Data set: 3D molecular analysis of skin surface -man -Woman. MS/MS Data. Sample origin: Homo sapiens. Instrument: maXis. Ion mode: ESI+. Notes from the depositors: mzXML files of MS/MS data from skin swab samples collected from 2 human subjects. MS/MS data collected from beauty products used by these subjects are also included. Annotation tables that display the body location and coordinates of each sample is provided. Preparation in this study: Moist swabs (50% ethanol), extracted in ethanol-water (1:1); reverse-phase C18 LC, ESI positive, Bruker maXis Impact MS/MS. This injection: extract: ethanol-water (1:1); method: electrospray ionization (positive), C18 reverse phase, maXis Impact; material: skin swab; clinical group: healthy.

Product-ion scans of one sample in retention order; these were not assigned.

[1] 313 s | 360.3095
135.0803 [32.2]
158.1247 [46.9]
169.1409 [19.1]
189.0382 [28.7]
209.1025 [37.4]
211.1189 [35.6]
221.0440 [33.0]
226.1116 [19.1]
227.0792 [35.6]
235.9143 [32.2]
241.2173 [46.1]
242.2221 [36.5]
244.1431 [24.4]
250.0838 [24.4]
285.2042 [24.4]
295.1434 [32.2]
299.2397 [34.8]
303.0351 [38.3]
307.1856 [27.8]
308.1595 [20.0]
313.1262 [38.3]
315.9700 [16.5]
317.6677 [19.1]
340.2928 [26.1]
341.2958 [30.4]
343.2619 [33.9]
358.2922 [33.0]
360.3106 [100.0]

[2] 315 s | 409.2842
134.0460 [7.3]
137.1186 [7.9]
164.1290 [8.9]
188.9178 [5.7]
189.9175 [8.2]
205.0417 [4.8]
220.1660 [6.0]
225.0354 [7.2]
225.0772 [5.6]
229.1289 [6.4]
264.7991 [5.6]
275.0918 [8.2]
279.1434 [7.2]
290.2643 [6.6]
292.1661 [5.4]
295.1877 [5.7]
306.2165 [5.0]
313.2140 [4.4]
337.2050 [5.7]
349.1985 [5.6]
352.9899 [6.0]
363.6733 [9.2]
373.2961 [6.4]
377.9360 [5.4]
378.2146 [6.4]
391.2912 [11.6]
407.2365 [16.5]
409.2832 [100.0]

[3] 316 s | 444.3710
95.0842 [21.8]
97.1072 [34.7]
121.1007 [25.9]
124.0775 [28.2]
147.0735 [24.1]
149.1345 [28.2]
265.1004 [18.2]
268.1778 [24.1]
268.2658 [32.9]
277.1387 [20.6]
283.0739 [24.7]
285.1873 [18.8]
308.8549 [18.2]
323.2607 [18.2]
325.2747 [46.5]
327.2805 [24.1]
342.2485 [32.3]
353.1956 [18.2]
371.3377 [20.0]
384.1905 [18.2]
385.2054 [22.4]
392.2878 [18.8]
394.3085 [32.3]
401.1946 [30.0]
412.2878 [25.3]
442.1756 [27.6]
442.3484 [60.6]
444.3665 [100.0]

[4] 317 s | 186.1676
109.0971 [34.0]
112.0267 [17.0]
123.0929 [40.6]
128.1042 [20.8]
142.1271 [50.0]
144.9621 [46.2]
147.9315 [27.4]
149.0640 [44.3]
165.0966 [60.4]
186.1679 [100.0]

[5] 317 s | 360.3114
117.0292 [12.5]
158.9289 [10.0]
178.0923 [9.3]
241.2162 [59.2]
242.2126 [14.8]
242.7239 [4.5]
243.2140 [9.6]
247.1309 [10.3]
260.1178 [14.1]
269.0649 [12.9]
275.7324 [13.5]
278.0272 [13.5]
281.0284 [16.7]
299.2739 [11.3]
300.0732 [18.0]
304.1340 [11.3]
317.1639 [11.6]
339.2911 [10.3]
341.3065 [14.1]
343.1436 [12.9]
347.3628 [4.8]
355.1280 [9.3]
358.2325 [10.0]
358.3154 [16.1]
360.3113 [100.0]

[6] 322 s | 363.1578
121.1029 [21.6]
126.1409 [17.9]
135.0132 [20.5]
151.0680 [24.7]
160.1330 [13.7]
189.0409 [22.1]
197.1319 [16.3]
200.1104 [17.9]
230.1241 [32.1]
249.0996 [29.0]
249.1468 [23.2]
256.8895 [31.6]
257.1734 [18.9]
267.2173 [25.8]
273.0919 [20.0]
277.8350 [15.3]
292.1866 [23.7]
303.1609 [20.5]
304.9642 [30.0]
308.0546 [20.0]
310.7290 [30.5]
320.1233 [18.4]
345.2261 [21.6]
346.2549 [22.1]
361.1200 [6.8]
361.1616 [24.2]
363.1571 [100.0]

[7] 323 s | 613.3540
79.0497 [73.6]
133.0859 [100.0]
143.1088 [60.4]
166.0929 [61.5]
179.0684 [57.1]
187.0950 [82.4]
212.1292 [61.5]
239.1469 [60.4]
309.6844 [60.4]
324.1810 [61.5]
364.2239 [58.3]
411.2461 [59.3]
441.2681 [75.8]
462.2553 [72.5]
514.9670 [63.7]
521.5407 [63.7]
523.5606 [64.8]
553.3480 [91.2]
569.3268 [65.9]
572.3509 [76.9]
583.3345 [62.6]
601.1615 [61.5]
604.6162 [62.6]
611.3069 [70.3]
611.5356 [59.3]

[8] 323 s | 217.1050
111.0809 [14.1]
117.8574 [15.2]
128.9752 [15.5]
132.0398 [12.1]
185.0942 [7.6]
192.0848 [15.2]
196.0297 [8.7]
198.1559 [11.3]
217.1040 [100.0]

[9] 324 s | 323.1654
93.0709 [54.7]
97.0268 [51.6]
98.9832 [36.8]
101.9734 [42.1]
107.0490 [49.5]
108.0583 [38.9]
119.0899 [49.5]
123.1261 [44.2]
142.8636 [35.8]
147.0808 [49.5]
187.0760 [48.4]
231.0761 [44.2]
243.0965 [48.4]
244.1368 [37.9]
247.1341 [48.4]
257.1542 [38.9]
264.1681 [36.8]
264.9644 [49.5]
266.2143 [100.0]
274.1190 [51.6]
283.2615 [36.8]
285.2881 [34.7]
307.2657 [52.6]
308.2943 [36.8]
309.2713 [37.9]
321.1674 [41.1]
321.2140 [60.0]
321.2637 [38.9]

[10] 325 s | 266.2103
92.0523 [34.5]
112.9871 [53.4]
177.0103 [77.6]
189.1119 [74.1]
221.0290 [77.6]
222.1102 [100.0]
223.0514 [87.9]
251.1894 [69.0]

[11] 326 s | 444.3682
95.0841 [14.4]
99.0425 [13.8]
165.0659 [15.9]
169.0942 [16.8]
169.1511 [15.3]
209.1138 [17.7]
232.1268 [18.3]
236.1158 [17.7]
237.0739 [13.8]
246.0808 [13.8]
254.1090 [14.7]
299.1533 [11.9]
301.1358 [18.3]
323.2534 [15.6]
325.2762 [13.5]
327.2909 [11.6]
353.9213 [15.6]
373.6728 [12.8]
380.4586 [11.9]
398.1706 [12.2]
400.6883 [11.9]
409.1700 [12.5]
424.3353 [16.5]
425.3017 [15.6]
437.0972 [15.3]
442.3060 [13.5]
442.3578 [19.3]
444.3699 [100.0]

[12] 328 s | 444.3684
107.0819 [3.2]
109.1054 [3.3]
124.0821 [3.9]
133.1006 [4.1]
137.1325 [3.5]
189.0490 [4.2]
202.9807 [3.3]
212.9878 [3.8]
239.1160 [3.7]
258.9507 [4.8]
260.1498 [3.5]
308.1556 [2.7]
312.2882 [3.7]
319.2761 [3.1]
325.2698 [13.0]
326.2707 [5.6]
372.6732 [3.0]
373.3112 [3.0]
384.2878 [3.5]
415.2508 [2.7]
426.0793 [2.7]
433.2115 [3.2]
441.2761 [3.4]
441.3471 [2.9]
442.2423 [5.5]
442.2971 [2.9]
442.3448 [3.6]
444.3671 [100.0]

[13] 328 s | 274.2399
96.8915 [11.5]
115.0355 [11.1]
118.9943 [19.2]
129.8693 [23.8]
146.1178 [37.9]
147.1241 [16.2]
149.0130 [23.0]
158.9614 [19.6]
170.1594 [16.6]
178.0949 [9.4]
180.2152 [23.0]
185.2322 [23.8]
186.1976 [12.8]
187.0595 [18.3]
189.8817 [14.5]
197.1541 [17.4]
203.9032 [16.6]
210.1568 [20.8]
213.1273 [23.0]
217.1056 [25.1]
232.1207 [47.2]
262.1147 [14.5]
265.2087 [53.6]
265.3206 [7.7]
266.2323 [14.5]
272.1716 [16.2]
274.2375 [100.0]

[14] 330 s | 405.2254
115.0334 [17.7]
152.0455 [26.3]
197.0479 [27.8]
207.2073 [20.2]
260.1691 [28.3]
279.1565 [19.7]
291.0852 [24.7]
293.8078 [34.4]
308.9982 [20.7]
320.0839 [19.2]
322.2594 [18.7]
323.1210 [33.3]
323.2247 [20.7]
325.1976 [22.7]
335.7482 [17.7]
337.1018 [19.2]
338.1080 [19.7]
345.2702 [18.2]
359.0577 [18.7]
370.2683 [23.2]
372.1625 [24.7]
382.0984 [19.7]
389.3251 [18.2]
403.1899 [23.2]
403.2298 [23.7]
403.2648 [22.2]
403.2867 [21.7]
405.2205 [100.0]

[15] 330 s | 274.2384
89.9375 [22.9]
101.9934 [8.8]
136.0022 [11.6]
146.1313 [18.1]
160.1379 [18.5]
181.1033 [20.9]
197.0367 [22.5]
203.1395 [15.3]
213.1249 [15.3]
254.2137 [16.5]
256.1498 [16.9]
257.2498 [17.3]
265.2141 [60.6]
266.2161 [31.3]
272.2920 [32.9]
274.2364 [100.0]

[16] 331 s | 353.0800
142.9397 [50.0]
147.9847 [29.2]
167.0688 [31.1]
195.0639 [45.3]
203.1254 [34.0]
218.1772 [27.4]
232.0268 [41.5]
233.0768 [32.1]
252.1966 [39.6]
267.0317 [35.8]
268.0375 [58.5]
291.2278 [40.6]
295.0782 [29.2]
301.1807 [35.8]
302.2454 [35.8]
311.1186 [34.9]
313.1773 [51.9]
313.2843 [34.0]
324.0589 [28.3]
331.3070 [36.8]
332.3075 [22.6]
336.2407 [25.5]
350.3102 [15.1]
351.2123 [50.0]
351.2804 [40.6]
351.3390 [28.3]
353.0828 [100.0]

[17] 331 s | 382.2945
114.0898 [10.2]
152.1510 [12.7]
153.0877 [11.6]
155.0887 [12.7]
173.9628 [10.2]
225.1219 [8.8]
229.9851 [11.6]
262.2501 [11.9]
282.2774 [5.7]
289.7795 [18.1]
292.7138 [8.8]
304.3769 [5.1]
307.1748 [14.5]
317.1213 [13.0]
322.2630 [12.5]
323.2784 [7.1]
325.7269 [5.7]
332.9717 [10.2]
334.0511 [3.4]
335.3800 [5.9]
335.7373 [4.0]
336.6824 [13.0]
344.1323 [13.6]
353.2590 [11.3]
355.1467 [10.8]
377.9822 [5.7]
380.2722 [12.5]
382.2931 [100.0]

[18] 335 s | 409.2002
115.0440 [17.3]
115.0675 [5.6]
121.9606 [22.4]
123.1149 [16.8]
131.0855 [14.5]
181.0631 [15.9]
182.1089 [16.8]
190.1011 [23.8]
225.1517 [21.0]
257.8821 [15.0]
265.1877 [13.5]
275.2302 [7.5]
317.1106 [18.7]
319.1089 [19.6]
332.0353 [10.3]
365.6796 [18.7]
366.1326 [13.1]
368.2452 [15.0]
376.3125 [17.3]
382.1411 [8.9]
389.2268 [19.6]
391.4326 [22.9]
407.1796 [17.3]
407.2379 [36.9]
407.2720 [17.3]
407.3322 [14.5]
409.2003 [100.0]

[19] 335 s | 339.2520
123.0840 [37.0]
204.9588 [27.0]
221.0349 [34.0]
234.8575 [25.0]
240.0986 [36.0]
246.1525 [49.0]
259.1844 [47.0]
279.0700 [31.0]
281.1650 [42.0]
282.2773 [26.0]
292.1998 [37.0]
299.1623 [60.0]
303.1559 [13.0]
305.1098 [61.0]
317.1747 [51.0]
319.1801 [29.0]
333.6583 [35.0]
334.1456 [38.0]
337.1039 [100.0]
337.2013 [66.0]
337.3728 [13.0]
339.2480 [51.0]

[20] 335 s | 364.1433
97.0993 [36.5]
136.9228 [100.0]
161.0912 [46.9]
183.1309 [38.5]
227.0553 [40.6]
239.2328 [39.6]
243.3070 [16.7]
273.8947 [39.6]
294.2104 [34.4]
303.1524 [55.2]
303.2841 [44.8]
305.0229 [25.0]
305.1585 [46.9]
307.2444 [32.3]
320.8853 [29.2]
322.3879 [16.7]
323.3499 [27.1]
323.9191 [45.8]
324.1555 [24.0]
334.1783 [56.2]
342.1304 [12.5]
346.1442 [39.6]
348.2682 [39.6]
354.7229 [41.7]
361.1347 [28.1]
361.3235 [28.1]
362.2171 [34.4]
362.3244 [70.8]

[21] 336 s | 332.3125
121.1049 [17.3]
123.0421 [17.7]
133.8570 [9.4]
138.1762 [15.0]
164.7949 [17.3]
191.2443 [6.7]
228.0696 [20.5]
238.1782 [9.8]
239.0851 [17.7]
253.0885 [3.9]
255.2364 [20.9]
255.2714 [15.4]
261.2615 [15.7]
271.0957 [14.6]
273.1410 [6.7]
275.1245 [15.7]
278.2926 [13.0]
284.1294 [18.5]
284.2870 [18.5]
296.2902 [17.7]
314.3069 [47.6]
315.2917 [12.6]
320.2974 [11.8]
323.2783 [5.5]
330.2726 [19.3]
330.3059 [25.2]
330.7637 [18.9]
332.3145 [100.0]

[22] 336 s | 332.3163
102.0919 [19.6]
115.0505 [31.5]
149.0591 [25.9]
151.1046 [18.2]
163.9760 [21.0]
172.0520 [30.1]
188.9970 [47.6]
202.1311 [28.7]
206.0973 [25.9]
221.7753 [18.2]
224.1287 [28.7]
249.1372 [30.8]
255.2397 [31.5]
260.1916 [24.5]
275.1610 [26.6]
277.1982 [27.3]
283.2647 [42.7]
284.2939 [26.6]
285.0763 [26.6]
291.1192 [29.4]
296.3003 [29.4]
297.3010 [25.9]
314.3015 [74.1]
315.2989 [24.5]
324.1700 [44.1]
330.1778 [28.7]
330.2899 [25.9]
332.3145 [100.0]

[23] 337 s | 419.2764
121.0962 [48.2]
133.0937 [40.0]
146.1048 [40.9]
191.0738 [33.6]
210.1107 [51.8]
213.9212 [42.7]
238.1722 [40.0]
241.9896 [38.2]
245.0891 [49.1]
247.1277 [35.4]
251.1673 [32.7]
252.9225 [35.4]
255.2301 [30.9]
274.1517 [37.3]
341.2220 [35.4]
355.7545 [35.4]
361.1537 [46.4]
362.2173 [39.1]
376.2779 [40.0]
392.7923 [31.8]
400.2343 [38.2]
403.2579 [33.6]
411.2135 [31.8]
417.2061 [40.9]
417.2448 [33.6]
417.2758 [45.5]
417.3490 [48.2]
419.2787 [100.0]

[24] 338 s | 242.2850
113.9601 [13.8]
128.9570 [8.7]
142.9944 [4.2]
162.0525 [5.9]
176.0532 [15.2]
207.0727 [13.0]
218.9864 [14.1]
225.1308 [13.2]
240.2652 [5.1]
242.2825 [100.0]

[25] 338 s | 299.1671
93.0843 [42.1]
107.0819 [15.9]
149.1296 [27.0]
151.1438 [31.0]
177.0051 [43.7]
187.1439 [27.0]
227.0609 [25.4]
228.0726 [35.7]
229.0324 [33.3]
229.2071 [38.1]
247.1590 [42.1]
251.1989 [31.7]
252.2440 [37.3]
252.2693 [28.6]
257.2402 [32.5]
261.1780 [27.8]
263.1920 [31.7]
273.8915 [27.0]
281.0489 [68.3]
282.1103 [7.1]
282.2760 [100.0]
282.8227 [31.0]
282.9030 [18.2]
283.0452 [35.7]
284.2910 [67.5]

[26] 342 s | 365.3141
111.0409 [29.0]
123.0465 [22.6]
125.0925 [25.3]
135.1056 [22.0]
206.9324 [32.8]
218.1537 [24.2]
249.1214 [32.8]
263.1597 [20.4]
279.0800 [19.4]
281.2920 [22.0]
284.1328 [21.5]
297.8708 [21.0]
304.2624 [20.4]
306.2094 [22.0]
307.1608 [19.9]
309.1626 [20.4]
321.2884 [22.6]
323.1675 [24.7]
323.9371 [25.3]
325.2996 [27.4]
333.2041 [34.9]
335.1760 [24.2]
346.2472 [22.6]
349.2569 [23.7]
362.2930 [23.1]
363.1845 [20.4]
363.2154 [19.9]
365.3109 [100.0]

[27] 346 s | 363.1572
169.0865 [12.4]
179.0019 [11.2]
187.0406 [12.4]
191.0299 [18.2]
205.0816 [12.7]
223.0516 [12.4]
224.0216 [15.1]
250.0837 [12.7]
253.9475 [12.4]
264.0096 [18.5]
265.8268 [2.3]
269.0944 [18.5]
271.1583 [13.9]
271.8469 [2.3]
304.2452 [15.8]
315.1825 [10.8]
360.2129 [18.5]
361.1956 [15.1]
361.2327 [12.4]
361.2712 [16.2]
363.1551 [100.0]

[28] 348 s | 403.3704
124.0996 [8.3]
135.1171 [8.2]
145.0963 [9.4]
177.0024 [6.9]
193.1591 [6.8]
214.1192 [9.1]
252.9050 [9.9]
268.2639 [20.4]
270.0450 [8.0]
278.1997 [8.5]
281.2474 [36.1]
282.2508 [40.5]
283.2535 [12.3]
294.2787 [6.9]
307.1016 [7.5]
311.1849 [9.1]
314.0950 [6.8]
315.1257 [8.0]
319.2050 [9.1]
341.0786 [6.8]
361.8424 [10.1]
400.3422 [62.2]
400.7042 [8.5]
400.7600 [8.0]
401.1744 [7.6]
401.2276 [10.8]
401.2953 [12.6]
401.3447 [100.0]

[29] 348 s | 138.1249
93.0421 [100.0]
121.0721 [84.9]
121.0897 [69.8]
136.1086 [75.5]

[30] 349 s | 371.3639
105.9829 [15.6]
146.1120 [18.5]
162.0195 [21.0]
181.1595 [17.3]
182.1465 [21.8]
192.1425 [17.3]
197.1344 [15.6]
215.1745 [12.3]
243.1425 [18.9]
249.2564 [14.0]
268.0928 [17.3]
268.2584 [16.5]
270.2510 [16.9]
277.2246 [14.0]
278.9569 [16.1]
282.2756 [100.0]
283.2958 [21.8]
309.0400 [21.0]
309.9923 [13.6]
310.1956 [16.9]
312.1931 [17.3]
339.0196 [14.8]
341.0821 [14.8]
356.2086 [15.2]
369.2459 [15.6]
369.2798 [16.9]
369.3514 [17.3]
371.3624 [59.3]
